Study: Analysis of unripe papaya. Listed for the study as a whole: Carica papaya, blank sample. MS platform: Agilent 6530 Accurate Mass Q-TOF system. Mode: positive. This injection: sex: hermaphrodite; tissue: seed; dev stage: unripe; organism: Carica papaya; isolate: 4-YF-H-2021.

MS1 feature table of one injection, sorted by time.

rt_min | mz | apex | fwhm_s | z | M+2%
2.74 | 313.111 | 3.1e3 | 22 | - | -
2.75 | 151.037 | 3.9e3 | 5 | - | -
2.75 | 226.259 | 2.9e3 | 6 | - | -
2.76 | 182.979 | 1.6e3 | 11 | - | -
2.77 | 201.128 | 3.5e3 | 21 | - | -
2.77 | 133.050 | 3.9e3 | 2 | - | -
2.77 | 314.104 | 3.3e3 | 5 | - | -
2.77 | 142.999 | 1.6e3 | 3 | - | -
2.79 | 157.999 | 2.1e3 | 10 | - | -
2.79 | 256.100 | 1.2e3 | 2 | - | -
2.79 | 130.965 | 1.7e3 | 13 | - | -
2.79 | 163.060 | 1.2e3 | 4 | - | -
2.80 | 133.057 | 3.6e3 | 2 | - | -
2.80 | 162.074 | 3.0e3 | 12 | - | -
2.80 | 133.030 | 3.9e3 | 2 | - | -
2.80 | 143.003 | 1.5e3 | 4 | - | -
2.80 | 161.974 | 1.4e3 | 17 | - | -
2.81 | 151.040 | 3.4e3 | 2 | - | -
2.81 | 112.005 | 2.0e3 | 21 | - | -
2.82 | 122.963 | 1.5e3 | 7 | - | -
2.83 | 168.049 | 2.7e3 | 23 | - | -
2.83 | 128.951 | 1.7e3 | 22 | - | -
2.84 | 133.050 | 3.2e3 | 1 | - | -
2.84 | 157.009 | 1.6e3 | 3 | - | -
2.85 | 230.984 | 1.3e3 | 3 | - | -
2.86 | 182.981 | 1.6e3 | 9 | - | -
2.86 | 300.116 | 1.5e3 | 5 | - | -
2.86 | 202.176 | 1.5e3 | 7 | - | -
2.86 | 352.174 | 1.2e3 | 9 | - | -
2.86 | 147.027 | 2.5e3 | 6 | - | -
2.86 | 151.948 | 1.6e3 | 20 | - | -
2.87 | 133.059 | 2.7e3 | 4 | - | -
2.87 | 256.027 | 2.4e3 | 5 | - | -
2.87 | 84.959 | 2.0e3 | 20 | - | -
2.87 | 296.106 | 1.4e3 | 5 | - | -
2.87 | 139.001 | 3.3e3 | 7 | - | -
2.87 | 111.008 | 2.7e3 | 13 | - | -
2.87 | 149.951 | 2.5e3 | 24 | - | -
2.88 | 287.977 | 2.3e3 | 6 | - | -
2.88 | 157.011 | 2.0e3 | 5 | - | -
2.88 | 261.010 | 1.8e3 | 5 | - | -
2.88 | 407.026 | 1.5e3 | 5 | - | -
2.88 | 300.114 | 1.5e3 | 2 | - | -
2.88 | 174.073 | 1.3e3 | 4 | - | -
2.88 | 261.006 | 2.0e3 | 5 | - | -
2.89 | 230.981 | 1.3e3 | 2 | - | -
2.89 | 360.145 | 1.2e3 | 3 | - | -
2.89 | 244.079 | 1.3e3 | 7 | - | -
2.90 | 193.033 | 2.9e3 | 5 | 1 | -
2.90 | 244.075 | 1.5e3 | 4 | - | -
2.90 | 142.999 | 1.5e3 | 1 | - | -
2.91 | 239.049 | 2.8e3 | 1 | - | -
2.92 | 213.999 | 1.8e3 | 2 | - | -
2.92 | 286.043 | 1.6e3 | 2 | - | -
2.92 | 85.044 | 1.3e3 | 4 | - | -
2.92 | 224.994 | 1.2e3 | 1 | - | -
2.92 | 473.085 | 2.8e3 | 3 | - | -
2.92 | 190.106 | 1.3e3 | 2 | - | -
2.93 | 218.135 | 3.7e3 | 4 | - | -
2.93 | 239.051 | 3.3e3 | 3 | - | -
2.93 | 141.034 | 2.2e3 | 4 | - | -
2.93 | 375.196 | 1.7e3 | 3 | - | -
2.93 | 215.131 | 1.6e3 | 2 | - | -
2.93 | 161.547 | 1.5e3 | 3 | - | -
2.93 | 375.994 | 1.2e3 | 2 | - | -
2.93 | 539.143 | 2.5e3 | 1 | 1 | -
2.93 | 261.156 | 1.8e3 | 1 | - | -
2.93 | 124.028 | 1.4e3 | 4 | - | -
2.94 | 177.092 | 3.9e3 | 4 | - | -
2.94 | 410.100 | 3.1e3 | 2 | - | -
2.94 | 431.205 | 2.9e3 | 4 | - | -
2.94 | 228.148 | 2.7e3 | 3 | - | -
2.94 | 322.097 | 2.7e3 | 1 | - | -
2.94 | 119.047 | 2.7e3 | 3 | - | -
2.94 | 379.166 | 2.1e3 | 3 | - | -
2.94 | 252.106 | 2.0e3 | 4 | - | -
2.94 | 295.290 | 1.7e3 | 1 | - | -
2.94 | 473.170 | 1.3e3 | 3 | - | -
2.94 | 59.049 | 1.3e3 | 5 | - | -
2.94 | 446.151 | 1.3e3 | 2 | - | -
2.94 | 395.196 | 3.4e3 | 5 | - | -
2.94 | 246.142 | 3.1e3 | 4 | - | -
2.94 | 200.050 | 2.7e3 | 2 | - | -
2.94 | 166.118 | 2.6e3 | 4 | - | -
2.94 | 281.060 | 2.4e3 | 3 | - | -
2.94 | 357.163 | 2.2e3 | 4 | - | -
2.94 | 297.035 | 1.7e3 | 3 | - | -
2.94 | 466.200 | 1.5e3 | 4 | - | -
2.94 | 310.134 | 1.5e3 | 4 | - | -
2.94 | 153.059 | 1.4e3 | 2 | - | -
2.94 | 415.084 | 1.4e3 | 2 | - | -
2.94 | 126.051 | 1.2e3 | 3 | - | -
2.95 | 233.145 | 4.0e3 | 4 | - | -
2.95 | 214.135 | 3.0e3 | 2 | - | -
2.95 | 248.144 | 2.9e3 | 4 | - | -
2.95 | 205.555 | 2.0e3 | 3 | - | -
2.95 | 367.167 | 1.9e3 | 4 | - | -
2.95 | 311.125 | 1.7e3 | 3 | - | -
2.95 | 287.121 | 1.5e3 | 4 | - | -
2.95 | 221.090 | 1.4e3 | 3 | - | -
2.95 | 376.176 | 1.4e3 | 2 | - | -
2.95 | 205.117 | 2.7e3 | 2 | - | -
2.95 | 322.103 | 2.5e3 | 1 | - | -
2.95 | 166.061 | 2.3e3 | 3 | - | -
2.95 | 206.101 | 2.0e3 | 4 | - | -
2.95 | 410.183 | 1.7e3 | 1 | - | -
2.95 | 161.069 | 1.7e3 | 2 | - | -
2.96 | 184.129 | 3.9e3 | 4 | - | -
2.96 | 256.064 | 2.0e3 | 3 | - | -
2.96 | 186.075 | 1.8e3 | 1 | - | -
2.96 | 362.147 | 1.5e3 | 2 | - | -
2.96 | 290.163 | 1.4e3 | 1 | - | -
2.96 | 218.065 | 1.4e3 | 3 | - | -
2.96 | 445.171 | 1.7e3 | 4 | - | -
2.96 | 391.204 | 1.3e3 | 2 | - | -
2.96 | 118.084 | 1.3e3 | 2 | - | -
2.97 | 291.117 | 2.7e3 | 3 | - | -
2.98 | 189.121 | 3.7e3 | 5 | - | -
2.99 | 152.054 | 2.6e3 | 1 | - | -
2.99 | 362.135 | 1.2e3 | 2 | - | -
3.02 | 138.053 | 1.8e3 | 9 | - | -
3.02 | 143.001 | 1.8e3 | 5 | - | -
3.03 | 133.060 | 2.4e3 | 13 | - | -
3.03 | 210.056 | 1.4e3 | 2 | - | -
3.03 | 128.951 | 1.4e3 | 12 | - | -
3.03 | 309.126 | 1.3e3 | 3 | - | -
3.03 | 230.153 | 2.5e3 | 3 | - | -
3.03 | 144.064 | 1.8e3 | 5 | - | -
3.04 | 182.979 | 1.4e3 | 2 | - | -
3.04 | 113.963 | 1.2e3 | 13 | - | -
3.05 | 253.117 | 1.6e3 | 5 | - | -
3.06 | 210.145 | 1.6e3 | 4 | - | -
3.06 | 140.954 | 1.6e3 | 8 | - | -
3.07 | 202.999 | 1.7e3 | 7 | - | -
3.07 | 309.130 | 1.2e3 | 4 | - | -
3.08 | 261.142 | 2.6e3 | 5 | - | -
3.08 | 151.948 | 1.4e3 | 11 | - | -
3.08 | 144.061 | 1.2e3 | 2 | - | -
3.08 | 423.195 | 1.2e3 | 7 | - | -
3.08 | 343.172 | 1.5e3 | 2 | - | -
3.10 | 130.965 | 1.4e3 | 11 | - | -
3.10 | 145.047 | 4.0e3 | 6 | - | -
3.11 | 96.960 | 1.3e3 | 19 | - | -
3.11 | 152.038 | 1.3e3 | 7 | - | -
3.12 | 182.977 | 1.7e3 | 5 | - | -
3.13 | 180.085 | 2.4e3 | 8 | - | -
3.13 | 247.127 | 1.4e3 | 6 | - | -
3.14 | 142.999 | 2.2e3 | 11 | - | -
3.14 | 138.053 | 1.2e3 | 13 | - | -
3.16 | 294.285 | 1.3e3 | 2 | - | -
3.16 | 182.981 | 1.4e3 | 5 | - | -
3.17 | 151.094 | 2.2e3 | 6 | - | -
3.17 | 189.123 | 1.5e3 | 1 | - | -
3.17 | 130.079 | 1.3e3 | 3 | - | -
3.18 | 203.137 | 3.9e3 | 5 | - | -
3.20 | 189.120 | 1.8e3 | 4 | - | -
3.20 | 200.074 | 1.5e3 | 5 | - | -
3.21 | 182.027 | 2.9e3 | 7 | - | -
3.21 | 134.105 | 2.0e3 | 5 | - | -
3.21 | 156.980 | 1.4e3 | 4 | - | -
3.23 | 213.979 | 1.6e3 | 3 | - | -
3.23 | 130.964 | 1.3e3 | 11 | - | -
3.23 | 133.061 | 1.5e3 | 12 | - | -
3.24 | 295.152 | 2.5e3 | 3 | - | -
3.24 | 130.083 | 1.3e3 | 3 | - | -
3.25 | 264.138 | 1.3e3 | 4 | - | -
3.25 | 152.034 | 1.3e3 | 8 | - | -
3.26 | 348.128 | 1.3e3 | 3 | - | -
3.26 | 365.190 | 1.7e3 | 2 | - | -
3.27 | 229.158 | 2.4e3 | 6 | - | -
3.28 | 365.187 | 1.6e3 | 8 | - | -
3.29 | 184.058 | 3.9e3 | 5 | - | -
3.29 | 185.062 | 1.3e3 | 6 | - | -
3.30 | 145.047 | 1.4e3 | 6 | - | -
3.31 | 130.081 | 1.3e3 | 10 | - | -
3.32 | 351.172 | 1.3e3 | 4 | - | -
3.35 | 182.977 | 1.3e3 | 9 | - | -
3.38 | 261.141 | 2.3e3 | 6 | - | -
3.39 | 223.987 | 1.4e3 | 3 | - | -
3.39 | 128.024 | 1.4e3 | 11 | - | -
3.42 | 182.978 | 1.3e3 | 2 | - | -
3.43 | 122.963 | 2.5e3 | 116 | - | -
3.43 | 128.069 | 1.4e3 | 6 | - | -
3.43 | 153.033 | 1.3e3 | 3 | - | -
3.44 | 146.079 | 3.4e3 | 7 | - | -
3.44 | 282.117 | 2.3e3 | 6 | - | -
3.45 | 86.059 | 1.6e3 | 4 | - | -
3.47 | 215.136 | 1.9e3 | 6 | - | -
3.47 | 152.034 | 1.5e3 | 8 | - | -
3.47 | 355.083 | 1.7e3 | 7 | - | -
3.48 | 309.094 | 2.4e3 | 5 | - | -
3.49 | 163.032 | 1.4e3 | 5 | - | -
3.50 | 143.000 | 2.2e3 | 29 | - | -
3.50 | 182.979 | 1.6e3 | 1 | - | -
3.54 | 130.963 | 1.5e3 | 2 | - | -
3.54 | 182.973 | 1.4e3 | 1 | - | -
3.54 | 309.102 | 1.5e3 | 1 | - | -
3.55 | 203.136 | 2.3e3 | 7 | - | -
3.57 | 152.032 | 1.2e3 | 3 | - | -
3.57 | 128.951 | 1.6e3 | 17 | - | -
3.60 | 158.001 | 2.1e3 | 85 | - | -
3.60 | 130.964 | 1.5e3 | 21 | - | -
3.61 | 168.048 | 2.9e3 | 45 | - | -
3.62 | 189.121 | 2.1e3 | 6 | - | -
3.62 | 140.953 | 1.2e3 | 27 | - | -
3.64 | 203.000 | 1.3e3 | 3 | - | -
3.64 | 147.074 | 1.6e3 | 13 | - | -
3.65 | 152.034 | 1.3e3 | 4 | - | -
3.68 | 129.018 | 1.2e3 | 3 | - | -
3.69 | 272.182 | 1.8e3 | 5 | - | -
3.69 | 171.027 | 1.8e3 | 8 | - | -
3.70 | 130.964 | 1.8e3 | 17 | - | -
3.70 | 147.075 | 1.4e3 | 13 | - | -
3.74 | 365.187 | 1.3e3 | 3 | - | -
3.75 | 152.034 | 1.3e3 | 4 | - | -
3.75 | 182.975 | 1.5e3 | 3 | - | -
3.77 | 272.180 | 1.3e3 | 3 | - | -
3.79 | 182.979 | 1.7e3 | 10 | - | -
3.79 | 128.951 | 1.4e3 | 28 | - | -
3.81 | 252.120 | 3.4e3 | 9 | - | -
3.81 | 143.000 | 2.5e3 | 32 | - | -
3.81 | 271.134 | 3.0e3 | 9 | - | -
3.81 | 96.961 | 1.6e3 | 12 | - | -
3.82 | 175.975 | 1.2e3 | 14 | - | -
3.83 | 223.987 | 1.3e3 | 27 | - | -
3.84 | 203.000 | 1.4e3 | 6 | - | -
3.84 | 128.024 | 1.4e3 | 37 | - | -
3.84 | 152.034 | 1.6e3 | 7 | - | -
3.87 | 140.952 | 1.3e3 | 7 | - | -
3.87 | 153.949 | 1.2e3 | 3 | - | -
3.88 | 130.048 | 1.3e3 | 26 | - | -
3.89 | 142.998 | 1.8e3 | 3 | - | -
3.89 | 202.997 | 1.3e3 | 14 | - | -
3.89 | 84.044 | 2.1e3 | 6 | - | -
3.93 | 130.083 | 1.2e3 | 11 | - | -
3.97 | 182.979 | 1.5e3 | 4 | - | -
4.00 | 303.071 | 1.4e3 | 5 | - | -
4.01 | 157.998 | 1.6e3 | 2 | - | -
4.01 | 252.123 | 1.4e3 | 2 | - | -
4.02 | 153.948 | 1.3e3 | 14 | - | -
4.04 | 152.035 | 1.4e3 | 15 | - | -
4.04 | 303.065 | 1.3e3 | 2 | - | -
4.09 | 130.965 | 2.0e3 | 20 | - | -
4.10 | 151.948 | 1.8e3 | 25 | - | -
4.13 | 182.976 | 1.4e3 | 3 | - | -
4.14 | 130.084 | 1.4e3 | 7 | - | -
4.16 | 153.032 | 1.2e3 | 27 | - | -
4.18 | 180.136 | 2.5e3 | 10 | - | -
4.18 | 130.084 | 1.2e3 | 8 | - | -
4.20 | 228.156 | 1.3e3 | 2 | - | -
4.21 | 129.021 | 1.4e3 | 8 | - | -
4.21 | 223.987 | 1.3e3 | 33 | - | -
4.23 | 128.952 | 1.4e3 | 2 | - | -
4.25 | 168.049 | 3.1e3 | 36 | - | -
4.25 | 128.951 | 1.3e3 | 7 | - | -
4.27 | 153.034 | 1.2e3 | 5 | - | -
4.29 | 153.947 | 1.6e3 | 13 | - | -
4.33 | 125.985 | 3.8e3 | 109 | - | -
4.33 | 143.003 | 1.9e3 | 2 | - | -
4.34 | 149.951 | 2.9e3 | 71 | - | -
4.34 | 303.068 | 2.1e3 | 6 | - | -
4.36 | 128.951 | 1.4e3 | 19 | - | -
4.38 | 217.152 | 2.8e3 | 7 | - | -
4.42 | 182.977 | 1.8e3 | 14 | - | -
4.43 | 152.035 | 1.4e3 | 8 | - | -
4.43 | 168.048 | 3.2e3 | 27 | - | -
4.46 | 228.157 | 4.0e3 | 9 | - | -
4.47 | 182.976 | 1.5e3 | 3 | - | -
4.49 | 143.000 | 2.4e3 | 14 | - | -
4.49 | 182.981 | 1.9e3 | 3 | - | -
4.49 | 128.025 | 1.4e3 | 11 | - | -
4.50 | 145.048 | 2.2e3 | 9 | - | -
4.50 | 158.004 | 1.5e3 | 2 | - | -
4.53 | 228.161 | 2.3e3 | 2 | - | -
4.55 | 237.084 | 1.3e3 | 6 | - | -
4.58 | 152.035 | 1.3e3 | 14 | - | -
4.60 | 125.987 | 3.2e3 | 2 | - | -
4.61 | 143.000 | 2.3e3 | 21 | - | -
4.61 | 153.948 | 1.5e3 | 23 | - | -
4.64 | 182.978 | 1.7e3 | 15 | - | -
4.67 | 158.000 | 1.8e3 | 9 | - | -
4.71 | 223.985 | 1.2e3 | 6 | - | -
4.71 | 329.139 | 2.9e3 | 11 | 1 | -
4.72 | 153.946 | 1.2e3 | 4 | - | -
4.74 | 153.032 | 1.3e3 | 12 | - | -
4.74 | 143.005 | 2.0e3 | 3 | - | -
4.75 | 270.136 | 3.6e3 | 4 | - | -
4.77 | 385.042 | 1.4e3 | 4 | - | -
4.77 | 168.051 | 3.0e3 | 6 | - | -
4.78 | 151.948 | 1.8e3 | 20 | - | -
4.79 | 121.029 | 2.0e3 | 10 | - | -
4.79 | 318.120 | 1.7e3 | 6 | - | -
4.79 | 385.049 | 1.3e3 | 2 | - | -
4.79 | 222.045 | 2.9e3 | 3 | - | -
4.79 | 96.963 | 1.2e3 | 2 | - | -
4.81 | 329.145 | 2.9e3 | 4 | - | -
4.81 | 182.548 | 1.5e3 | 2 | - | -
4.81 | 182.981 | 1.6e3 | 2 | - | -
4.82 | 222.041 | 3.1e3 | 4 | - | -
4.82 | 318.115 | 1.8e3 | 5 | - | -
4.82 | 182.546 | 1.3e3 | 5 | - | -
4.84 | 385.042 | 1.2e3 | 1 | - | -
4.85 | 128.950 | 1.4e3 | 11 | - | -
4.86 | 270.131 | 3.2e3 | 18 | - | -
4.87 | 385.039 | 1.2e3 | 5 | - | -
4.87 | 153.031 | 1.2e3 | 5 | - | -
4.89 | 153.948 | 1.2e3 | 19 | - | -
4.94 | 158.000 | 1.9e3 | 23 | - | -
4.96 | 142.997 | 2.1e3 | 1 | - | -
4.96 | 223.985 | 1.6e3 | 11 | 1 | 21
4.97 | 175.973 | 1.3e3 | 16 | - | -
4.97 | 129.020 | 1.2e3 | 8 | - | -
4.99 | 182.978 | 2.0e3 | 14 | - | -
5.01 | 272.182 | 3.3e3 | 9 | 1 | -
5.02 | 152.035 | 1.6e3 | 50 | - | -
5.02 | 143.000 | 2.2e3 | 4 | - | -
5.04 | 128.949 | 1.2e3 | 2 | - | -
5.05 | 125.985 | 4.0e3 | 57 | - | -
5.07 | 182.975 | 1.5e3 | 2 | - | -
5.12 | 229.164 | 1.3e3 | 2 | - | -
5.13 | 182.980 | 1.5e3 | 2 | - | -
5.14 | 142.999 | 2.4e3 | 13 | - | -
5.14 | 130.964 | 1.9e3 | 34 | - | -
5.16 | 129.021 | 1.3e3 | 10 | - | -
5.19 | 182.977 | 1.8e3 | 7 | - | -
5.21 | 130.966 | 1.4e3 | 3 | - | -
5.22 | 223.986 | 1.4e3 | 17 | - | -
5.23 | 153.030 | 1.2e3 | 15 | - | -
5.24 | 128.950 | 1.5e3 | 17 | - | -
5.25 | 149.951 | 3.2e3 | 80 | - | -
5.28 | 128.024 | 1.6e3 | 43 | - | -
5.29 | 68.982 | 1.2e3 | 10 | - | -
5.30 | 228.155 | 2.5e3 | 5 | 1 | -
5.30 | 158.001 | 1.7e3 | 15 | - | -
5.30 | 128.950 | 1.2e3 | 7 | - | -
5.33 | 175.973 | 1.2e3 | 6 | - | -
5.35 | 96.960 | 1.7e3 | 22 | - | -
5.36 | 129.021 | 1.3e3 | 21 | - | -
5.38 | 250.114 | 1.5e3 | 4 | - | -
5.39 | 310.125 | 1.4e3 | 8 | - | -
5.40 | 168.049 | 3.6e3 | 51 | - | -
5.40 | 149.056 | 1.7e3 | 12 | - | -
5.41 | 175.975 | 1.2e3 | 8 | - | -
5.43 | 131.047 | 2.3e3 | 11 | - | -
5.43 | 121.083 | 3.5e3 | 11 | - | -
5.44 | 144.063 | 1.3e3 | 10 | - | -
5.47 | 310.128 | 1.3e3 | 2 | - | -
5.48 | 175.972 | 1.3e3 | 2 | - | -
5.49 | 128.951 | 1.7e3 | 14 | - | -
5.50 | 157.996 | 1.3e3 | 1 | - | -
5.53 | 128.025 | 1.2e3 | 10 | - | -
5.58 | 310.127 | 1.4e3 | 12 | - | -
5.59 | 128.023 | 1.3e3 | 8 | - | -
5.60 | 158.001 | 1.9e3 | 14 | - | -
5.60 | 185.064 | 1.2e3 | 10 | - | -
5.62 | 153.947 | 1.5e3 | 14 | - | -
5.62 | 175.976 | 1.3e3 | 21 | - | -
5.65 | 167.090 | 1.5e3 | 3 | - | -
5.66 | 328.139 | 3.5e3 | 7 | - | -
5.66 | 143.000 | 2.6e3 | 53 | - | -
5.67 | 128.951 | 1.2e3 | 4 | - | -
5.68 | 128.025 | 1.7e3 | 11 | - | -
5.68 | 129.024 | 1.4e3 | 6 | - | -
5.68 | 153.951 | 1.3e3 | 8 | - | -
5.70 | 152.034 | 1.3e3 | 3 | - | -
5.70 | 182.977 | 1.4e3 | 1 | - | -
5.71 | 122.964 | 2.0e3 | 5 | - | -
5.72 | 182.981 | 1.7e3 | 2 | - | -
5.72 | 223.988 | 1.4e3 | 22 | - | -
5.76 | 152.034 | 1.3e3 | 2 | - | -
5.77 | 328.134 | 2.6e3 | 2 | - | -
5.77 | 223.985 | 1.4e3 | 4 | - | -
5.77 | 153.946 | 1.2e3 | 1 | - | -
5.80 | 153.950 | 1.4e3 | 3 | - | -
5.80 | 153.033 | 1.2e3 | 7 | - | -
5.82 | 151.948 | 2.1e3 | 61 | - | -
5.82 | 152.038 | 1.3e3 | 10 | - | -
5.82 | 223.990 | 1.3e3 | 4 | - | -
5.83 | 96.961 | 1.7e3 | 44 | - | -
5.83 | 122.965 | 1.4e3 | 5 | - | -
5.86 | 153.948 | 1.2e3 | 7 | - | -
5.87 | 223.987 | 1.4e3 | 7 | - | -
5.88 | 182.979 | 1.9e3 | 12 | - | -
5.89 | 175.973 | 1.3e3 | 3 | - | -
5.91 | 128.951 | 1.3e3 | 12 | - | -
5.94 | 272.185 | 1.3e3 | 4 | - | -
5.94 | 152.036 | 1.5e3 | 2 | - | -
5.94 | 158.003 | 1.8e3 | 3 | - | -
5.98 | 328.135 | 1.8e3 | 6 | - | -
6.00 | 125.985 | 4.1e3 | 187 | - | -
6.02 | 152.036 | 1.6e3 | 14 | - | -
6.03 | 122.964 | 2.0e3 | 58 | - | -
6.03 | 182.975 | 1.4e3 | 5 | - | -
6.05 | 128.024 | 1.7e3 | 5 | - | -
6.05 | 129.021 | 1.2e3 | 9 | - | -
6.06 | 153.948 | 1.3e3 | 7 | - | -
6.06 | 175.975 | 1.2e3 | 8 | - | -
6.06 | 157.998 | 1.6e3 | 2 | - | -
6.08 | 182.980 | 1.4e3 | 2 | - | -
6.09 | 143.003 | 2.3e3 | 3 | - | -
